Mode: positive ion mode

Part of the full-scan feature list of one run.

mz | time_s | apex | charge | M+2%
112.951 | 215 | 5.1e0 | - | -
130.973 | 215 | 7.6e1 | - | -
129.030 | 217 | 5.3e0 | - | -
580.168 | 217 | 2.4e1 | - | -
130.011 | 217 | 1.5e1 | - | -
100.508 | 218 | 1.2e1 | - | -
129.051 | 218 | 8.1e0 | - | -
436.178 | 218 | 8.7e1 | - | -
130.162 | 218 | 1.5e1 | - | -
112.014 | 220 | 2.0e1 | - | -
187.959 | 220 | 1.0e1 | - | -
154.972 | 220 | 8.1e0 | - | -
111.984 | 222 | 1.1e1 | - | -
102.098 | 222 | 3.0e0 | - | -
128.953 | 222 | 2.3e1 | - | -
200.994 | 223 | 1.1e1 | - | -
154.969 | 223 | 1.2e1 | - | -
151.942 | 223 | 3.0e0 | - | -
111.513 | 224 | 5.6e0 | - | -
130.014 | 224 | 9.1e0 | - | -
128.963 | 225 | 3.2e1 | - | -
111.024 | 225 | 6.3e1 | - | -
102.088 | 225 | 7.1e0 | - | -
681.092 | 228 | 9.1e1 | - | -
634.059 | 228 | 6.6e1 | - | -
597.153 | 228 | 6.2e1 | - | -
154.994 | 228 | 9.4e0 | - | -
585.492 | 229 | 1.5e1 | - | -
600.144 | 229 | 1.3e1 | - | -
110.022 | 230 | 2.1e1 | - | -
101.045 | 230 | 9.1e0 | - | -
114.973 | 230 | 8.3e0 | - | -
113.967 | 231 | 2.9e1 | - | -
613.143 | 232 | 8.9e1 | - | -
141.963 | 233 | 3.9e1 | - | -
112.014 | 234 | 3.0e1 | - | -
385.116 | 235 | 2.3e1 | - | -
524.153 | 235 | 5.7e1 | - | -
325.057 | 236 | 1.8e1 | - | -
186.962 | 236 | 4.3e1 | - | -
649.121 | 236 | 1.3e1 | - | -
343.136 | 237 | 7.5e0 | - | -
112.024 | 238 | 1.5e1 | - | -
130.973 | 239 | 6.2e1 | - | -
141.967 | 239 | 4.9e1 | - | -
177.061 | 239 | 1.4e1 | - | -
158.001 | 239 | 3.2e1 | - | -
141.961 | 241 | 3.6e1 | - | -
101.048 | 241 | 8.1e0 | - | -
139.029 | 242 | 2.1e1 | - | -
155.018 | 242 | 7.1e0 | - | -
100.515 | 242 | 7.1e0 | - | -
111.023 | 243 | 5.1e1 | - | -
112.016 | 243 | 1.3e1 | - | -
101.045 | 244 | 1.1e1 | - | -
479.047 | 246 | 6.9e1 | - | -
182.981 | 247 | 2.0e1 | - | -
130.971 | 247 | 6.6e1 | - | -
151.042 | 248 | 4.7e1 | - | -
128.961 | 249 | 3.1e1 | - | -
102.089 | 249 | 4.1e0 | - | -
581.201 | 250 | 1.3e1 | - | -
156.974 | 251 | 1.1e1 | - | -
110.023 | 252 | 2.4e1 | - | -
111.989 | 252 | 9.3e0 | - | -
158.008 | 252 | 3.8e1 | - | -
141.961 | 253 | 3.4e1 | - | -
114.975 | 253 | 1.1e1 | - | -
617.135 | 254 | 7.4e1 | - | -
113.969 | 254 | 3.6e1 | - | -
102.016 | 254 | 9.1e0 | - | -
111.982 | 255 | 5.2e0 | - | -
100.508 | 255 | 1.2e1 | - | -
111.025 | 256 | 6.2e1 | - | -
339.082 | 256 | 4.6e1 | - | -
128.960 | 256 | 2.8e1 | - | -
154.999 | 257 | 1.3e1 | - | -
325.048 | 257 | 4.9e1 | - | -
1212.406 | 257 | 3.2e1 | - | -
172.000 | 257 | 1.6e1 | - | -
1213.300 | 258 | 4.2e1 | - | -
595.905 | 258 | 2.4e1 | - | -
587.089 | 258 | 4.1e0 | - | -
435.210 | 259 | 1.9e1 | - | -
110.021 | 259 | 2.3e1 | - | -
139.030 | 259 | 1.0e1 | - | -
176.981 | 260 | 7.1e0 | - | -
128.966 | 260 | 2.3e1 | - | -
159.960 | 261 | 1.6e1 | - | -
111.524 | 261 | 8.1e0 | - | -
130.972 | 262 | 8.8e1 | - | -
186.963 | 262 | 6.5e1 | - | -
141.962 | 262 | 4.4e1 | - | -
169.993 | 262 | 1.2e1 | - | -
111.019 | 262 | 5.4e1 | - | -
101.048 | 262 | 6.1e0 | - | -
612.140 | 263 | 9.1e0 | - | -
179.078 | 263 | 7.8e1 | - | -
761.234 | 263 | 3.8e1 | - | -
337.052 | 263 | 2.3e1 | - | -
128.947 | 263 | 1.9e1 | - | -
587.179 | 263 | 6.1e0 | - | -
771.219 | 265 | 2.9e1 | - | -
177.058 | 265 | 8.1e0 | - | -
422.072 | 266 | 1.6e1 | - | -
628.488 | 266 | 2.3e1 | - | -
611.166 | 268 | 2.8e1 | - | -
112.019 | 268 | 2.6e1 | - | -
622.190 | 269 | 7.1e0 | - | -
537.223 | 269 | 1.2e1 | - | -
111.979 | 269 | 8.6e0 | - | -
139.031 | 270 | 1.3e1 | - | -
771.198 | 270 | 3.3e1 | - | -
542.186 | 270 | 8.4e0 | - | -
143.963 | 271 | 1.2e1 | - | -
117.940 | 271 | 6.7e0 | - | -
128.955 | 272 | 3.3e1 | - | -
556.115 | 273 | 4.1e0 | - | -
113.966 | 273 | 4.3e1 | - | -
593.204 | 274 | 2.4e1 | - | -
111.024 | 274 | 8.4e1 | - | -
130.011 | 274 | 1.6e1 | - | -
117.944 | 274 | 7.1e0 | - | -
141.954 | 275 | 3.3e1 | - | -
787.233 | 276 | 8.9e1 | - | -
165.060 | 276 | 7.6e0 | - | -
112.019 | 277 | 2.7e1 | - | -
631.217 | 277 | 7.1e0 | - | -
348.170 | 278 | 5.2e1 | - | -
182.991 | 278 | 2.1e1 | - | -
102.012 | 278 | 1.0e1 | - | -
100.514 | 278 | 9.1e0 | - | -
157.032 | 278 | 6.1e0 | - | -
149.962 | 279 | 1.9e1 | - | -
311.134 | 280 | 9.6e1 | - | -
110.020 | 281 | 2.2e1 | - | -
660.174 | 281 | 4.1e0 | - | -
147.051 | 282 | 6.5e1 | - | -
141.961 | 282 | 4.2e1 | - | -
545.194 | 282 | 3.4e1 | - | -
589.249 | 282 | 1.6e1 | - | -
115.974 | 282 | 1.1e1 | - | -
454.065 | 282 | 1.1e1 | - | -
111.983 | 283 | 1.1e1 | - | -
158.005 | 284 | 3.1e1 | - | -
201.018 | 285 | 1.2e1 | - | -
479.131 | 286 | 9.6e1 | - | -
130.973 | 287 | 8.5e1 | - | -
113.968 | 287 | 3.9e1 | - | -
128.959 | 287 | 3.6e1 | - | -
139.031 | 288 | 1.5e1 | - | -
100.511 | 291 | 9.1e0 | - | -
813.207 | 292 | 6.1e1 | - | -
795.185 | 292 | 7.0e1 | - | -
414.080 | 293 | 2.9e1 | - | -
415.050 | 293 | 1.0e1 | - | -
111.984 | 294 | 1.2e1 | - | -
386.157 | 295 | 1.9e1 | - | -
186.963 | 295 | 7.1e1 | - | -
236.942 | 295 | 1.2e1 | - | -
405.089 | 296 | 1.1e1 | - | -
175.146 | 296 | 2.5e1 | - | -
690.205 | 298 | 5.1e0 | - | -
130.970 | 299 | 8.3e1 | - | -
110.016 | 299 | 2.8e1 | - | -
130.009 | 300 | 9.3e0 | - | -
111.025 | 300 | 7.2e1 | - | -
140.995 | 301 | 7.1e0 | - | -
113.013 | 301 | 5.1e0 | - | -
113.969 | 304 | 4.0e1 | - | -
611.168 | 304 | 8.7e0 | - | -
606.228 | 304 | 6.1e0 | - | -
141.966 | 305 | 5.7e1 | - | -
113.013 | 305 | 5.1e0 | - | -
578.127 | 306 | 2.4e1 | - | -
318.037 | 308 | 1.3e1 | - | -
787.205 | 309 | 3.9e1 | - | -
100.018 | 309 | 6.1e0 | - | -
141.962 | 310 | 5.2e1 | - | -
112.021 | 311 | 3.0e1 | - | -
100.509 | 311 | 1.4e1 | - | -
601.233 | 312 | 1.3e1 | - | -
771.680 | 312 | 6.1e0 | - | -
130.970 | 313 | 9.7e1 | - | -
169.970 | 313 | 1.6e1 | - | -
111.989 | 313 | 1.0e1 | - | -
101.052 | 315 | 9.1e0 | - | -
141.965 | 315 | 5.2e1 | - | -
143.969 | 315 | 1.2e1 | - | -
546.027 | 317 | 2.1e1 | - | -
101.059 | 317 | 6.5e0 | - | -
492.124 | 318 | 8.2e1 | - | -
112.017 | 319 | 3.4e1 | - | -
155.013 | 319 | 8.1e0 | - | -
565.147 | 320 | 1.1e1 | - | -
186.962 | 321 | 6.5e1 | - | -
128.956 | 321 | 3.7e1 | - | -
169.989 | 324 | 1.5e1 | - | -
141.967 | 324 | 4.8e1 | - | -
771.243 | 324 | 8.1e0 | - | -
